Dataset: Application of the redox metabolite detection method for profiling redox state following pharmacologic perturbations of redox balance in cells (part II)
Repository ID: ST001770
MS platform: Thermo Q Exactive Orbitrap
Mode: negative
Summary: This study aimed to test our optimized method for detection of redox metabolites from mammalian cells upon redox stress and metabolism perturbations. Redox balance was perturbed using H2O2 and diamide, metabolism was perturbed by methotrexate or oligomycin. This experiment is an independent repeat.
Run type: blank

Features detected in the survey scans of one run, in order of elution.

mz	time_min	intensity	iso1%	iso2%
140.072	7.74	2.6e4	-	-
125.024	7.74	2.5e4	-	-
223.077	7.74	2.1e4	-	-
215.056	7.74	2.0e4	-	-
134.961	7.74	1.8e4	-	-
265.164	7.74	1.8e4	-	-
314.886	7.74	1.7e4	-	-
209.091	7.74	1.7e4	-	-
490.875	7.74	1.6e4	-	-
225.186	7.74	1.4e4	-	-
126.031	7.74	1.4e4	-	-
521.955	7.74	1.4e4	-	-
153.042	7.78	2.8e4	-	-
114.020	7.78	2.6e4	-	-
176.942	7.78	2.1e4	-	-
168.030	7.78	2.0e4	-	-
105.960	7.78	2.0e4	-	-
440.008	7.78	1.7e4	-	-
243.160	7.78	1.6e4	-	-
260.929	7.78	1.4e4	-	-
477.931	7.78	1.3e4	-	-
211.134	7.82	2.6e4	-	-
131.071	7.82	2.0e4	-	-
158.082	7.82	1.9e4	-	-
172.970	7.82	1.8e4	-	-
100.973	7.82	1.7e4	-	-
74.025	7.82	1.6e4	-	-
295.138	7.82	1.5e4	-	-
461.953	7.82	1.4e4	-	-
325.892	7.82	1.3e4	-	-
240.022	7.82	1.3e4	-	-
155.072	7.85	2.7e4	-	-
227.916	7.85	2.6e4	-	-
111.020	7.85	2.4e4	-	-
125.061	7.85	2.4e4	-	-
313.903	7.85	2.0e4	-	-
221.182	7.85	1.9e4	-	-
259.920	7.85	1.9e4	-	-
251.165	7.85	1.8e4	-	-
304.861	7.85	1.7e4	-	-
